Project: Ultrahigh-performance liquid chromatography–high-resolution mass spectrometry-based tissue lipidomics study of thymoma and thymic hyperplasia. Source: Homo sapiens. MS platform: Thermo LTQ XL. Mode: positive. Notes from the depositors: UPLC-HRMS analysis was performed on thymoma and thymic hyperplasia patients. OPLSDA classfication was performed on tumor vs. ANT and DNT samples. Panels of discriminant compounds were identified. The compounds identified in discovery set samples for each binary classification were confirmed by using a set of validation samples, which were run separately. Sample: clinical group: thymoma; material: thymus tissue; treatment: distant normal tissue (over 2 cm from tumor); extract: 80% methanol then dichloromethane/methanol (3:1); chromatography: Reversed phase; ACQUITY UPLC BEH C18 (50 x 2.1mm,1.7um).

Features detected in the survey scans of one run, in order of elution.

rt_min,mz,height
8.49,760.886,1.4e4
8.49,786.526,1.2e4
8.49,834.615,1.0e4
8.49,881.594,1.0e4
8.49,760.227,1.0e4
8.49,763.033,9.2e3
8.49,761.306,9.1e3
8.50,783.636,7.2e4
8.50,761.494,2.6e4
8.50,760.744,2.4e4
8.50,760.425,2.0e4
8.50,810.716,1.8e4
8.50,797.624,1.5e4
8.50,812.584,1.3e4
8.50,760.270,1.2e4
8.50,706.594,8.4e3
8.50,682.485,6.7e3
8.52,760.679,3.9e4
8.52,761.651,3.5e4
8.52,810.493,2.3e4
8.52,429.323,1.5e4
8.52,762.542,1.4e4
8.52,932.621,1.3e4
8.52,796.586,1.2e4
8.52,720.554,1.1e4
8.52,760.906,9.8e3
8.52,839.624,7.9e3
8.52,241.495,6.6e3
8.53,810.549,3.8e4
8.53,814.610,2.5e4
8.53,760.795,1.7e4
8.53,770.559,8.0e3
8.53,223.149,7.4e3
8.55,798.539,3.8e4
8.55,832.579,3.7e4
8.55,746.570,2.9e4
8.55,200.145,2.3e4
8.55,760.898,1.5e4
8.55,761.383,1.2e4
8.55,707.577,1.0e4
8.55,399.769,1.0e4
8.55,743.543,8.4e3
8.55,804.567,7.9e3
8.55,612.181,7.6e3
8.55,772.546,7.1e3
8.55,198.196,6.9e3
8.56,811.662,2.3e4
8.56,810.514,2.3e4
8.56,734.642,1.4e4
8.56,618.223,1.1e4
8.56,198.357,7.8e3
8.58,760.734,2.0e4
8.59,761.675,1.4e4
8.59,761.704,9.6e3
8.61,810.656,3.7e4
8.61,759.627,2.1e4
8.61,810.496,1.3e4
8.61,862.630,1.2e4
8.61,819.606,1.0e4
8.61,760.257,9.5e3
8.61,385.357,8.7e3
8.61,907.609,8.6e3
8.62,734.547,3.9e4
8.62,452.482,2.4e4
8.62,184.073,1.2e4
8.62,735.610,1.1e4
8.62,735.527,9.6e3
8.62,821.623,8.3e3
8.62,280.264,8.2e3
8.62,881.591,7.0e3
8.62,130.159,6.5e3
8.64,810.538,2.9e4
8.64,811.645,2.8e4
8.64,794.570,2.8e4
8.64,761.524,2.7e4
8.64,734.620,2.1e4
8.64,760.806,1.4e4
8.64,810.502,1.1e4
8.64,810.764,9.0e3
8.64,125.107,8.6e3
8.64,734.652,7.5e3
8.64,227.164,6.2e3
8.65,198.278,3.4e4
8.65,757.595,2.4e4
8.65,782.605,2.2e4
8.65,818.603,2.0e4
8.65,429.334,1.6e4
8.65,760.719,1.5e4
8.65,151.035,1.3e4
8.65,965.997,1.2e4
8.65,412.378,9.2e3
8.65,338.333,9.2e3
8.65,763.529,8.4e3
8.65,799.600,8.1e3
8.65,796.603,7.3e3
8.65,662.570,6.7e3
8.67,338.330,1.1e4
8.67,785.642,9.7e3
8.67,772.526,8.1e3
8.67,330.336,7.9e3
8.68,736.595,1.0e4
8.68,537.535,7.3e3
8.68,761.473,6.9e3
8.70,756.591,5.2e4
8.70,747.573,1.4e4
8.70,792.568,1.3e4
8.70,103.123,8.8e3
8.70,760.924,7.0e3
8.71,812.581,7.6e3
8.71,241.500,7.6e3
8.71,144.102,7.0e3
8.73,787.560,3.9e4
8.73,783.611,1.5e4
8.73,198.361,5.9e3
8.74,813.602,3.9e4
8.74,200.142,2.3e4
8.74,811.645,1.7e4
8.74,810.514,1.3e4
8.76,734.605,2.0e4
8.76,789.172,1.2e4
8.77,786.522,4.2e4
8.77,786.490,3.3e4
8.77,788.580,2.4e4
8.77,692.522,2.3e4
8.77,786.439,2.0e4
8.77,870.551,1.5e4
8.77,786.902,1.4e4
8.77,761.542,1.4e4
8.77,786.283,1.4e4
8.77,786.931,1.3e4
8.77,787.444,1.2e4
8.77,786.914,1.2e4
8.77,193.360,9.5e3
8.77,787.014,9.3e3
8.77,811.532,7.6e3
8.77,315.427,7.5e3
8.77,793.048,7.5e3
8.77,787.039,6.8e3
8.79,761.624,3.6e4
8.79,787.541,3.6e4
8.79,196.903,1.7e4
8.79,787.728,1.6e4
8.79,787.772,1.3e4
8.79,786.342,1.1e4
8.80,196.653,3.7e4
8.80,429.330,1.4e4
8.80,786.327,1.4e4
8.80,805.572,1.4e4
8.80,811.562,1.3e4
8.80,797.588,1.3e4
8.80,196.778,1.2e4
8.80,965.988,1.2e4
8.80,786.269,1.1e4
8.80,787.880,1.1e4
8.80,618.233,9.3e3
8.80,786.177,7.9e3
8.80,786.245,7.7e3
8.80,251.144,7.6e3
8.80,780.236,6.1e3
8.80,854.572,6.0e3
8.82,824.554,3.2e4
8.82,786.311,1.8e4
8.82,786.891,1.6e4
8.82,786.945,8.3e3
8.82,791.611,8.1e3
8.82,786.231,7.5e3
8.83,786.707,3.8e4
8.83,786.479,3.3e4
8.83,789.627,3.3e4
8.83,786.495,3.2e4
8.83,786.733,2.9e4
8.83,786.464,2.5e4
8.83,787.480,1.5e4
8.83,786.417,1.3e4
8.83,874.573,9.8e3
8.83,786.184,6.1e3
8.85,787.662,3.6e4
8.85,785.598,2.2e4
8.85,842.580,2.1e4
8.85,200.136,2.1e4
8.85,902.568,1.7e4
8.85,786.340,1.3e4
8.85,786.316,1.0e4
8.85,238.095,9.2e3
8.85,761.643,9.0e3
8.85,806.074,8.7e3
8.85,785.085,8.3e3
8.85,789.079,7.8e3
8.85,786.162,7.1e3
8.85,907.608,6.7e3
8.85,151.035,6.1e3
8.86,786.740,2.6e4
8.86,786.205,1.0e4
8.86,786.879,9.6e3
8.86,718.574,9.1e3
8.86,760.451,8.4e3
8.86,818.075,6.3e3
8.86,104.070,6.0e3
8.88,787.700,1.6e4
8.88,786.917,1.1e4
